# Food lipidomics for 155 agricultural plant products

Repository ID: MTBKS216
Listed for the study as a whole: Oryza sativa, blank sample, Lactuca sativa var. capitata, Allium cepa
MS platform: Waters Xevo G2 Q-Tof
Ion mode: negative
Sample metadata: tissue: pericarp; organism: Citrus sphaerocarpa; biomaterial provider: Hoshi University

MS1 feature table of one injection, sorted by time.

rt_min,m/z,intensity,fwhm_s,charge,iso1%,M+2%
11.28,124.052,2.7e2,3,-,-,-
11.28,182.836,2.0e2,1,-,-,-
11.28,187.940,1.9e2,1,-,-,-
11.28,697.478,1.6e2,3,-,-,-
11.29,144.879,2.8e2,2,-,-,-
11.29,139.008,2.4e2,2,-,-,-
11.29,122.037,1.3e2,2,-,-,-
11.30,195.812,2.1e2,3,-,-,-
11.30,111.007,1.9e2,1,-,-,-
11.31,197.807,3.7e2,1,-,-,-
11.31,142.885,2.4e2,2,-,-,-
11.31,142.876,1.7e2,2,-,-,-
11.31,123.055,1.4e2,1,-,-,-
11.31,671.458,6.3e2,3,-,-,-
11.31,697.475,2.0e2,3,-,-,-
11.31,179.864,1.7e2,3,-,-,-
11.32,159.976,2.6e2,2,-,-,-
11.33,191.016,2.5e2,2,-,-,-
11.33,669.443,3.2e2,1,-,-,-
11.33,124.052,3.1e2,2,-,-,-
11.33,191.019,2.8e2,2,-,-,-
11.34,219.843,4.2e2,1,-,-,-
11.34,261.894,1.4e2,2,-,-,-
11.34,139.005,1.5e2,2,-,-,-
11.35,670.451,1.3e2,2,-,-,-
11.36,144.879,3.5e2,2,-,-,-
11.36,144.883,4.4e2,8,-,-,-
11.36,107.023,1.3e2,3,-,-,-
11.37,142.881,2.9e2,2,-,-,-
11.37,123.059,2.7e2,1,-,-,-
11.37,226.897,1.9e2,1,-,-,-
11.37,121.039,1.3e2,2,-,-,-
11.37,134.895,2.6e2,2,-,-,-
11.38,324.713,1.8e2,2,-,-,-
11.38,146.965,5.0e2,9,-,-,-
11.39,299.195,6.1e2,2,-,-,-
11.39,344.189,1.6e2,2,-,-,-
11.40,322.710,5.2e2,3,-,-,-
11.40,133.015,3.8e2,1,-,-,-
11.40,101.934,2.0e2,3,-,-,-
11.40,322.717,4.8e2,2,-,-,-
11.40,199.806,1.3e2,2,-,-,-
11.41,257.821,1.8e2,1,-,-,-
11.41,673.477,1.4e2,1,-,-,-
11.41,221.840,1.4e2,2,-,-,-
11.42,672.478,1.9e2,1,-,-,-
11.42,134.894,2.3e2,1,-,-,-
11.42,195.814,1.9e2,2,-,-,-
11.42,111.009,1.7e2,5,-,-,-
11.43,160.890,2.1e2,1,-,-,-
11.43,142.880,2.1e2,2,-,-,-
11.43,159.979,1.7e2,2,-,-,-
11.43,219.843,1.6e2,4,-,-,-
11.43,693.458,1.6e2,4,-,-,-
11.43,695.464,2.2e2,2,-,-,-
11.43,134.036,1.5e2,1,-,-,-
11.43,121.044,1.4e2,2,-,-,-
11.43,221.844,2.0e2,4,-,-,-
11.44,148.052,2.1e2,4,-,-,-
11.45,191.016,3.4e2,3,-,-,-
11.45,322.719,2.8e2,3,-,-,-
11.46,199.803,1.5e2,2,-,-,-
11.46,697.466,1.9e2,3,-,-,-
11.46,494.110,1.3e2,2,-,-,-
11.46,299.202,5.4e2,4,-,-,-
11.46,142.884,3.2e2,2,-,-,-
11.47,669.444,2.6e2,4,-,-,-
11.47,123.055,1.3e2,2,-,-,-
11.47,146.964,6.0e2,2,-,-,-
11.47,322.713,2.8e2,3,-,-,-
11.48,320.716,5.7e2,2,-,-,-
11.48,191.020,3.4e2,6,-,-,-
11.48,671.464,6.2e2,2,-,-,-
11.48,197.808,2.1e2,3,-,-,-
11.48,219.837,2.0e2,3,-,-,-
11.50,187.943,2.2e2,4,-,-,-
11.50,136.047,1.9e2,2,-,-,-
11.50,124.054,2.7e2,2,-,-,-
11.50,106.040,2.6e2,2,-,-,-
11.50,111.007,2.1e2,2,-,-,-
11.50,138.018,1.9e2,2,-,-,-
11.52,101.933,3.8e2,2,-,-,-
11.52,485.289,2.6e2,3,-,-,-
11.52,139.005,1.7e2,2,-,-,-
11.52,288.761,1.6e2,3,-,-,-
11.54,187.944,3.2e2,1,-,-,-
11.54,199.804,2.2e2,1,-,-,-
11.54,124.050,2.0e2,2,-,-,-
11.54,136.050,1.5e2,2,-,-,-
11.54,156.894,1.4e2,2,-,-,-
11.55,109.042,5.7e2,2,-,-,-
11.55,319.224,1.3e2,3,-,-,-
11.56,191.019,2.1e2,3,-,-,-
11.56,322.723,4.6e2,2,-,-,-
11.56,671.469,4.4e2,4,-,-,-
11.56,693.466,2.0e2,1,-,-,-
11.57,191.024,1.8e2,2,-,-,-
11.57,146.966,3.6e2,2,-,-,-
11.57,101.933,1.9e2,2,-,-,-
11.57,159.973,1.7e2,3,-,-,-
11.57,255.822,1.3e2,2,-,-,-
11.58,322.716,4.4e2,4,-,-,-
11.58,201.953,2.8e2,2,-,-,-
11.58,144.882,5.1e2,1,-,-,-
11.59,107.025,2.1e2,1,-,-,-
11.59,219.844,2.3e2,5,-,-,-
11.60,320.717,5.1e2,1,-,-,-
11.60,299.199,4.8e2,4,-,-,-
11.60,106.041,4.7e2,1,-,-,-
11.60,144.883,3.1e2,1,-,-,-
11.60,324.719,2.2e2,1,-,-,-
11.60,139.008,1.4e2,2,-,-,-
11.62,136.053,2.0e2,2,-,-,-
11.62,299.204,4.4e2,2,-,-,-
11.62,109.042,4.0e2,2,-,-,-
11.62,134.034,2.4e2,1,-,-,-
11.62,158.893,1.3e2,2,-,-,-
11.62,138.021,1.3e2,2,-,-,-
11.63,129.019,2.3e2,2,-,-,-
11.63,137.032,1.8e2,4,-,-,-
11.63,187.942,1.5e2,2,-,-,-
11.63,197.811,2.9e2,3,-,-,-
11.63,696.463,1.3e2,2,-,-,-
11.64,191.014,2.4e2,3,-,-,-
11.64,142.883,3.5e2,2,-,-,-
11.64,180.861,2.0e2,2,-,-,-
11.65,121.036,2.8e2,1,-,-,-
11.67,221.837,2.7e2,2,-,-,-
11.67,111.009,1.6e2,3,-,-,-
11.67,146.877,1.4e2,2,-,-,-
11.68,195.809,3.5e2,2,-,-,-
11.69,299.204,5.5e2,3,-,-,-
11.69,671.467,4.4e2,1,-,-,-
11.69,669.450,2.6e2,1,-,-,-
11.69,672.460,2.1e2,1,-,-,-
11.69,139.007,2.1e2,2,-,-,-
11.69,195.813,1.8e2,3,-,-,-
11.69,106.042,1.7e2,3,-,-,-
11.70,159.975,1.4e2,1,-,-,-
11.70,135.022,2.9e2,1,-,-,-
11.71,191.017,3.6e2,2,-,-,-
11.71,221.846,1.5e2,3,-,-,-
11.72,320.724,4.4e2,2,-,-,-
11.72,695.466,4.3e2,1,-,-,-
11.72,148.054,2.4e2,1,-,-,-
11.73,299.198,5.2e2,4,-,-,-
11.73,199.802,1.3e2,2,-,-,-
11.74,219.848,5.0e2,2,-,-,-
11.74,671.476,4.1e2,2,-,-,-
11.74,113.000,1.7e2,2,-,-,-
11.74,144.881,3.7e2,8,-,-,-
11.74,195.808,1.5e2,3,-,-,-
11.75,672.473,3.6e2,5,-,-,-
11.75,164.895,1.7e2,3,-,-,-
11.75,160.891,1.6e2,3,-,-,-
11.75,324.711,1.7e2,3,-,-,-
11.76,319.220,1.6e2,1,-,-,-
11.76,322.716,4.0e2,1,-,-,-
11.76,134.037,1.5e2,2,-,-,-
11.77,695.469,4.9e2,3,-,-,-
11.77,111.009,1.9e2,5,-,-,-
11.77,182.839,2.1e2,2,-,-,-
11.77,157.933,1.4e2,2,-,-,-
11.78,197.808,2.7e2,3,-,-,-
11.78,121.038,1.7e2,1,-,-,-
11.78,162.840,1.3e2,3,-,-,-
11.79,320.720,4.9e2,4,-,-,-
11.79,219.849,1.9e2,2,-,-,-
11.79,191.020,4.2e2,3,-,-,-
11.79,187.942,2.8e2,1,-,-,-
11.79,693.447,1.4e2,1,-,-,-
11.80,146.967,4.0e2,2,-,-,-
11.81,299.203,5.4e2,3,-,-,-
11.81,195.813,2.6e2,3,-,-,-
11.81,144.879,3.2e2,1,-,-,-
11.81,197.803,2.3e2,1,-,-,-
11.82,671.454,2.9e2,2,-,-,-
11.82,159.896,1.6e2,2,-,-,-
11.82,485.281,1.5e2,3,-,-,-
11.82,134.036,1.7e2,3,-,-,-
11.82,669.450,3.3e2,3,-,-,-
11.82,673.487,1.8e2,2,-,-,-
11.82,221.847,1.7e2,4,-,-,-
11.83,160.896,1.4e2,1,-,-,-
11.83,148.050,1.4e2,2,-,-,-
11.84,322.714,4.1e2,3,-,-,-
11.84,248.925,1.3e2,2,-,-,-
11.85,299.199,6.1e2,4,-,-,-
11.85,125.037,1.2e2,2,-,-,-
11.86,144.883,2.9e2,3,-,-,-
11.86,123.055,1.3e2,2,-,-,-
11.87,199.808,2.1e2,2,-,-,-
11.87,695.452,2.5e2,2,-,-,-
11.88,243.957,1.8e2,2,-,-,-
11.88,122.036,1.4e2,3,-,-,-
11.88,219.847,3.3e2,3,-,-,-
11.89,672.468,2.9e2,3,-,-,-
11.89,174.957,1.4e2,2,-,-,-
11.89,124.052,1.3e2,4,-,-,-
11.90,197.810,2.8e2,4,-,-,-
11.90,322.718,5.2e2,2,-,-,-
11.90,146.964,4.1e2,7,-,-,-
11.90,257.821,2.1e2,4,-,-,-
11.91,221.843,2.4e2,1,-,-,-
11.91,320.714,2.3e2,2,-,-,-
11.91,669.436,1.9e2,3,-,-,-
11.91,299.204,5.6e2,3,-,-,-
11.91,293.180,1.9e2,2,-,-,-
11.92,100.931,5.8e2,3,-,-,-
11.93,318.722,1.5e2,1,-,-,-
11.94,671.467,4.3e2,4,-,-,-
11.94,697.483,1.4e2,4,-,-,-
11.96,197.807,3.6e2,3,-,-,-
11.96,142.882,2.7e2,5,-,-,-
11.96,195.811,2.1e2,2,-,-,-
11.96,101.935,1.4e2,3,-,-,-
11.96,144.885,2.4e2,2,-,-,-
11.97,191.021,4.3e2,3,-,-,-
11.97,669.457,2.4e2,2,-,-,-
11.98,134.038,3.1e2,2,-,-,-
11.98,161.895,1.3e2,2,-,-,-
11.98,697.474,2.4e2,1,-,-,-
11.98,111.005,1.5e2,2,-,-,-
11.99,134.892,2.9e2,2,-,-,-
12.00,182.836,2.4e2,2,-,-,-
12.00,320.719,3.6e2,2,-,-,-
12.00,121.041,1.5e2,4,-,-,-
12.01,106.044,2.8e2,2,-,-,-
12.01,695.471,3.9e2,5,-,-,-
12.01,146.880,1.9e2,2,-,-,-
12.01,111.008,2.5e2,3,-,-,-
12.02,669.466,2.2e2,2,-,-,-
12.02,195.813,2.0e2,2,-,-,-
12.02,199.801,1.4e2,2,-,-,-
12.02,187.943,1.8e2,1,-,-,-
12.03,695.455,3.5e2,2,-,-,-
12.03,120.058,1.9e2,2,-,-,-
12.05,344.194,1.3e2,2,-,-,-
12.06,671.454,4.2e2,2,-,-,-
12.06,124.046,1.4e2,1,-,-,-
12.06,261.896,2.3e2,3,-,-,-
12.06,159.972,1.3e2,2,-,-,-
12.07,123.055,3.2e2,1,-,-,-
12.07,697.482,2.0e2,2,-,-,-
12.07,148.051,1.4e2,5,-,-,-
12.08,320.716,3.3e2,3,-,-,-
12.09,672.448,3.1e2,2,-,-,-
12.09,148.054,2.8e2,3,-,-,-
12.09,734.465,1.8e2,1,-,-,-
12.09,182.837,1.7e2,2,-,-,-
12.09,219.844,3.0e2,1,-,-,-
12.09,672.475,2.5e2,4,-,-,-
12.10,195.812,2.6e2,2,-,-,-
12.11,221.842,2.6e2,2,-,-,-
12.11,130.040,1.9e2,2,-,-,-
12.11,191.017,4.2e2,2,-,-,-
12.11,142.884,4.1e2,3,-,-,-
12.11,144.884,3.9e2,3,-,-,-
12.11,693.442,1.8e2,2,-,-,-
12.11,300.202,2.4e2,3,-,-,-
12.11,319.223,2.1e2,2,-,-,-
12.12,101.934,3.7e2,2,-,-,-
12.12,169.879,2.0e2,1,-,-,-
12.12,107.026,1.6e2,3,-,-,-
12.12,146.966,4.7e2,7,-,-,-
12.12,324.718,3.4e2,2,-,-,-
12.13,162.844,1.4e2,3,-,-,-
12.13,219.849,2.7e2,3,-,-,-
12.14,142.887,4.0e2,1,-,-,-
12.14,130.038,2.1e2,3,-,-,-
12.15,756.432,1.7e2,1,-,-,-
12.15,127.049,1.3e2,2,-,-,-
12.15,182.840,1.3e2,2,-,-,-
12.15,320.719,4.2e2,4,-,-,-
12.15,106.040,3.0e2,1,-,-,-
12.16,299.200,6.1e2,2,-,-,-
12.16,671.455,5.7e2,2,-,-,-
12.17,101.929,2.6e2,2,-,-,-
12.18,144.880,3.7e2,8,-,-,-
12.18,669.448,1.8e2,2,-,-,-
12.18,191.859,1.3e2,2,-,-,-
12.18,695.467,4.9e2,2,-,-,-
12.19,672.475,2.1e2,3,-,-,-
12.19,324.717,1.7e2,4,-,-,-
12.20,219.844,3.1e2,4,-,-,-
12.20,134.891,2.2e2,2,-,-,-
12.21,299.205,5.4e2,5,-,-,-
12.21,322.713,4.8e2,8,-,-,-
12.21,191.025,2.0e2,2,-,-,-
12.21,231.930,1.8e2,3,-,-,-
12.22,123.052,2.2e2,4,-,-,-
12.22,195.809,1.9e2,3,-,-,-
12.23,693.450,2.0e2,2,-,-,-
12.24,344.186,1.9e2,1,-,-,-
12.25,191.020,3.9e2,2,-,-,-
12.25,318.724,3.0e2,1,-,-,-
12.25,195.814,1.8e2,1,-,-,-
12.25,138.028,1.8e2,2,-,-,-
12.25,221.846,1.6e2,2,-,-,-
12.25,695.473,3.6e2,1,-,-,-
12.25,672.467,2.6e2,1,-,-,-
12.26,133.013,2.0e2,2,-,-,-
12.26,669.446,1.9e2,1,-,-,-
12.26,162.840,1.6e2,2,-,-,-
12.27,430.625,1.4e2,2,-,-,-
12.28,109.039,4.9e2,3,-,-,-
12.28,119.948,1.8e2,2,-,-,-
12.28,243.894,1.6e2,2,-,-,-
12.28,106.039,1.3e2,5,-,-,-
12.29,195.813,2.4e2,1,-,-,-
12.29,197.809,2.2e2,1,-,-,-
12.29,221.836,1.3e2,2,-,-,-
12.29,324.719,3.7e2,2,-,-,-
12.29,134.895,2.3e2,3,-,-,-
12.30,146.966,3.6e2,3,-,-,-
12.30,133.040,1.4e2,2,-,-,-
12.30,119.025,1.3e2,2,-,-,-
12.30,322.714,4.9e2,4,-,-,-
12.30,148.051,2.3e2,2,-,-,-
12.30,130.040,1.7e2,2,-,-,-
12.31,109.043,6.0e2,4,-,-,-
12.32,101.938,2.4e2,3,-,-,-
12.32,146.879,1.5e2,3,-,-,-
12.32,344.181,1.5e2,2,-,-,-
12.32,320.716,3.6e2,4,-,-,-
12.32,286.755,1.4e2,4,-,-,-
12.33,219.848,3.2e2,4,-,-,-
12.33,243.900,1.9e2,3,-,-,-
12.33,136.054,1.4e2,2,-,-,-
12.34,159.975,2.1e2,1,-,-,-
12.35,121.042,2.8e2,2,-,-,-
12.35,106.043,2.1e2,3,-,-,-
12.35,137.007,1.4e2,2,-,-,-
12.35,671.462,3.8e2,3,-,-,-
12.36,693.461,1.8e2,2,-,-,-
12.36,111.009,1.6e2,3,-,-,-
12.37,485.282,1.8e2,2,-,-,-
12.37,320.715,3.5e2,1,-,-,-
12.37,101.934,1.8e2,2,-,-,-
12.39,322.715,3.0e2,1,-,-,-
12.39,324.713,1.3e2,3,-,-,-
12.40,138.022,2.2e2,3,-,-,-
12.40,671.471,5.6e2,5,-,-,-
12.40,195.811,3.2e2,2,-,-,-
12.41,377.268,1.6e2,2,-,-,-
12.41,191.017,3.2e2,3,-,-,-
12.41,106.039,2.1e2,3,-,-,-
12.42,110.029,1.3e2,2,-,-,-
12.43,671.461,4.6e2,2,-,-,-
12.43,134.036,2.5e2,1,-,-,-
12.43,146.878,1.3e2,3,-,-,-
12.43,146.923,4.0e2,2,-,-,-
12.44,142.885,2.8e2,3,-,-,-
12.44,123.054,1.4e2,2,-,-,-
12.45,344.185,1.7e2,3,-,-,-
12.46,199.802,4.9e2,1,-,-,-
12.46,671.470,3.9e2,2,-,-,-
12.47,146.966,4.9e2,2,-,-,-
12.47,144.880,4.0e2,13,-,-,-
12.47,123.058,2.0e2,2,-,-,-
12.48,695.462,3.4e2,3,-,-,-
12.48,673.467,1.5e2,1,-,-,-
12.49,231.929,1.3e2,2,-,-,-
12.50,195.812,2.5e2,2,-,-,-
12.50,672.472,1.9e2,2,-,-,-
12.50,201.958,1.5e2,2,-,-,-
12.51,322.715,4.0e2,8,-,-,-
12.51,221.847,2.5e2,2,-,-,-
12.51,320.709,2.7e2,2,-,-,-
12.52,191.021,2.9e2,1,-,-,-
12.52,101.935,2.5e2,1,-,-,-
12.52,324.715,2.0e2,8,-,-,-
12.52,136.053,1.8e2,2,-,-,-
12.53,671.453,4.6e2,4,-,-,-
12.53,187.943,2.3e2,1,-,-,-
12.53,107.025,2.3e2,3,-,-,-
12.53,221.843,1.5e2,2,-,-,-
12.53,756.451,1.4e2,2,-,-,-
12.54,671.467,6.2e2,6,-,-,-
12.54,243.898,1.5e2,4,-,-,-
12.54,146.965,4.7e2,4,-,-,-
12.55,286.757,3.1e2,3,-,-,-
12.55,127.051,2.6e2,3,-,-,-
12.55,257.821,1.7e2,3,-,-,-
12.55,142.879,1.6e2,1,-,-,-
12.57,197.810,2.8e2,3,-,-,-
12.58,288.756,1.4e2,2,-,-,-
12.59,144.883,3.7e2,6,-,-,-
12.59,695.476,3.4e2,4,-,-,-
12.59,123.057,2.0e2,3,-,-,-
12.59,160.051,1.4e2,2,-,-,-
12.59,121.037,1.6e2,2,-,-,-
12.59,101.934,1.6e2,2,-,-,-
12.60,320.712,2.8e2,2,-,-,-
12.60,106.040,2.3e2,2,-,-,-
12.60,136.054,2.1e2,2,-,-,-
12.60,148.048,1.6e2,2,-,-,-
12.60,320.718,3.9e2,4,-,-,-
12.60,182.836,2.6e2,2,-,-,-
12.60,195.811,2.2e2,2,-,-,-
